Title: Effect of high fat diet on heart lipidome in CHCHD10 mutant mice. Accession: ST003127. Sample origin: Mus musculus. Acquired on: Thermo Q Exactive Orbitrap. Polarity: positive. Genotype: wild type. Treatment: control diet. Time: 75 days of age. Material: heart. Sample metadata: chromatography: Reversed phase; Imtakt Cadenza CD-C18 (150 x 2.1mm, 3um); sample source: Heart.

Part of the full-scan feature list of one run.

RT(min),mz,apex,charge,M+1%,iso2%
13.74,900.557,3.7e6,1,45,19
13.74,905.513,2.3e6,1,59,20
13.74,788.542,1.3e6,1,52,16
13.74,599.502,1.2e6,1,42,10
13.74,911.510,9.1e5,-,-,-
13.74,793.497,8.5e5,1,50,14
13.74,894.521,4.0e5,-,-,-
13.74,792.551,2.8e5,1,43,-
13.76,815.479,3.2e5,-,-,-
13.76,804.489,2.4e5,-,-,-
13.78,836.519,1.4e6,1,57,20
13.78,858.501,3.6e5,1,63,-
13.80,880.582,3.0e6,1,55,19
13.80,697.523,5.4e5,1,40,-
13.82,675.542,3.4e6,1,42,9
13.82,678.505,1.0e6,1,41,10
13.88,909.547,3.4e5,1,55,22
13.90,926.573,9.2e5,1,56,23
13.90,931.528,6.6e5,1,58,20
13.90,649.518,5.7e5,1,55,14
13.94,339.288,2.8e5,1,22,-
13.96,790.560,3.8e5,1,41,-
13.96,337.273,2.3e5,1,24,-
13.98,795.513,4.0e5,1,48,16
13.98,773.530,2.3e5,-,-,-
14.00,762.504,3.7e5,-,-,-
14.02,590.480,2.5e5,1,38,-
14.04,850.592,3.6e5,-,-,-
14.04,494.565,2.6e5,1,34,-
14.06,798.563,3.5e5,-,-,-
14.06,852.474,2.9e5,-,-,-
14.10,850.249,4.0e5,-,-,-
14.12,808.510,3.3e6,1,42,-
14.12,723.538,1.9e6,1,32,-
14.12,910.505,1.4e6,-,-,-
14.12,954.504,9.0e5,-,-,-
14.12,728.521,6.0e5,-,-,-
14.12,972.503,5.2e5,-,-,-
14.14,920.537,3.0e6,-,-,-
14.14,871.524,1.5e6,-,-,-
14.14,914.520,1.0e6,1,47,-
14.18,985.674,1.4e6,-,-,-
14.20,950.521,9.4e5,-,-,-
14.20,989.535,8.9e5,-,-,-
14.22,841.553,2.6e6,2,73,-
14.22,921.542,1.9e6,-,-,-
14.22,953.500,1.4e6,-,-,-
14.24,834.526,3.9e6,1,48,-
14.24,704.520,1.8e6,-,-,-
14.24,849.542,1.8e6,2,84,-
14.24,434.761,7.9e5,-,-,-
14.24,1039.487,6.9e5,-,-,-
14.26,705.551,9.1e5,-,-,-
14.28,972.502,5.4e5,-,-,-
14.30,705.524,8.4e5,-,-,-
14.30,939.531,8.2e5,-,-,-
14.30,856.508,6.1e5,1,69,-
14.31,736.490,1.5e6,1,55,-
14.31,888.621,1.1e6,-,-,-
14.31,889.618,1.0e6,-,-,-
14.31,912.511,4.8e5,-,-,-
14.33,809.587,7.2e5,-,-,-
14.33,874.603,7.0e5,-,-,-
14.37,903.493,1.2e6,-,-,-
14.37,897.484,9.7e5,1,60,-
14.39,802.534,3.1e6,1,53,-
14.39,818.508,1.2e6,1,49,19
14.39,623.502,7.0e5,-,-,-
14.39,905.499,3.3e5,-,-,-
14.39,971.485,2.1e5,-,-,-
14.41,783.562,1.5e6,-,-,-
14.41,817.495,3.4e5,-,-,-
14.41,795.513,3.4e5,-,-,-
14.41,760.580,2.7e5,-,-,-
14.41,389.344,2.3e5,-,-,-
14.43,338.341,3.1e5,-,-,-
14.45,834.500,9.2e5,-,-,-
14.45,738.505,2.5e5,-,-,-
14.47,931.517,3.8e5,-,-,-
14.47,945.483,3.3e5,1,66,-
14.47,624.505,2.5e5,-,-,-
14.49,798.562,5.8e5,-,-,-
14.49,1014.489,3.2e5,-,-,-
14.49,840.575,3.1e5,1,49,-
14.49,991.481,3.1e5,1,61,-
14.49,339.288,2.5e5,-,-,-
14.49,850.475,2.5e5,1,68,-
14.51,388.341,7.6e5,-,-,-
14.51,770.510,5.4e5,1,62,20
14.51,820.581,4.0e5,1,45,-
14.51,941.466,3.6e5,-,-,-
14.51,807.473,3.2e5,-,-,-
14.51,997.495,2.4e5,-,-,-
14.51,824.582,2.2e5,-,-,-
14.51,621.486,2.2e5,1,45,-
14.53,906.598,1.6e6,1,53,21
14.53,923.499,1.5e6,1,59,23
14.53,930.604,5.5e5,1,55,-
14.53,739.373,2.6e5,1,53,-
14.55,784.486,3.5e6,1,48,16
14.55,826.534,2.5e6,1,55,-
14.55,929.510,1.9e6,1,51,-
14.55,800.460,7.3e5,1,50,-
14.55,842.506,6.6e5,1,61,-
14.55,799.568,3.1e5,-,-,-
14.55,888.555,2.8e5,-,-,-
14.57,752.518,1.4e6,1,41,-
14.57,806.470,7.3e5,-,-,-
14.59,768.493,3.7e5,1,55,-
14.61,651.533,2.3e5,1,59,-
14.61,933.545,2.2e5,-,-,-
14.63,834.601,9.7e5,1,59,-
14.65,928.588,4.1e5,1,60,-
14.65,838.535,3.0e5,1,60,-
14.67,856.510,2.5e5,-,-,-
14.69,429.372,2.8e6,1,34,6
14.73,393.297,2.2e5,-,-,-
14.75,857.516,2.5e6,1,45,-
14.75,814.533,1.8e6,1,47,28
14.75,879.494,6.4e5,1,64,-
14.75,963.543,3.0e5,1,31,-
14.76,575.502,3.7e6,1,38,10
14.76,835.530,1.8e6,1,62,-
14.76,704.521,1.8e6,1,45,11
14.76,784.514,6.5e5,1,46,-
14.76,873.482,3.6e5,-,-,-
14.78,372.318,9.5e5,-,-,-
14.78,613.271,3.6e5,-,-,-
14.78,738.646,3.3e5,-,-,-
14.80,788.557,2.6e6,1,51,-
14.80,686.180,8.0e5,1,42,39
14.80,894.540,6.2e5,1,46,-
14.82,886.506,7.3e5,1,74,58
14.82,804.045,2.6e5,-,-,-
14.84,806.630,2.8e6,1,48,-
14.84,890.521,6.4e5,1,54,-
14.84,948.503,5.1e5,-,-,-
14.84,817.558,5.0e5,2,91,-
14.84,863.510,4.6e5,-,-,-
14.84,965.540,4.2e5,-,-,-
14.84,908.489,3.6e5,-,-,-
14.84,809.681,3.5e5,-,-,-
14.86,896.535,1.8e6,1,52,25
14.86,810.527,1.6e6,1,49,-
14.86,864.618,1.2e6,1,54,18
14.86,868.027,3.2e5,-,-,-
14.88,913.526,4.2e6,1,50,18
14.88,829.051,1.7e6,1,25,-
14.88,850.606,6.7e5,-,-,-
14.88,832.508,6.1e5,-,-,-
14.88,961.673,5.8e5,1,80,-
14.88,837.540,4.4e5,-,-,-
14.88,926.524,4.3e5,1,59,-
14.88,958.503,2.6e5,-,-,-
14.90,883.529,3.3e6,1,47,-
14.90,861.545,2.6e6,1,50,18
14.90,1015.635,3.5e5,-,-,-
14.90,825.538,3.0e5,2,99,-
14.90,1015.484,2.9e5,-,-,-
14.90,550.489,2.2e5,-,-,-
14.92,905.507,5.7e5,1,59,-
14.92,549.487,3.2e5,-,-,-
14.94,899.499,3.7e5,-,-,-
14.94,422.761,3.2e5,-,-,-
14.96,939.539,3.8e5,-,-,-
14.98,840.547,1.1e6,1,57,40
15.00,870.537,1.0e6,1,51,-
15.00,846.599,8.2e5,-,-,-
15.00,793.496,4.1e5,-,-,-
15.02,764.557,3.8e6,1,53,14
15.02,599.502,1.1e6,1,48,-
15.02,754.535,5.5e5,1,42,-
15.02,771.517,3.3e5,1,70,-
15.02,856.519,2.2e5,-,-,-
15.04,778.534,2.8e6,1,50,-
15.04,647.502,1.4e6,1,49,-
15.04,889.641,4.8e5,1,55,-
15.04,849.461,3.0e5,-,-,-
15.04,864.513,2.6e5,-,-,-
15.04,875.624,2.5e5,1,81,-
15.06,802.534,2.5e6,1,51,-
15.06,794.506,8.5e5,-,-,-
15.08,832.484,3.2e6,1,53,-
15.08,464.445,2.0e6,1,43,11
15.08,626.214,1.0e6,1,60,39
15.08,504.438,8.4e5,1,46,17
15.08,818.510,8.1e5,1,57,-
15.08,482.456,7.8e5,1,48,13
15.08,894.453,3.9e5,1,65,-
15.08,844.438,3.4e5,1,62,51
15.08,872.475,2.9e5,1,60,-
15.08,482.404,2.1e5,-,-,-
15.10,692.520,4.6e5,1,49,-
15.10,900.469,4.1e5,1,53,-
15.11,711.540,2.7e6,1,41,11
15.11,792.516,1.6e6,1,58,-
15.11,721.584,1.0e6,1,50,12
15.11,366.372,9.0e5,1,24,-
15.11,917.460,5.5e5,1,57,-
15.11,520.412,2.9e5,-,-,-
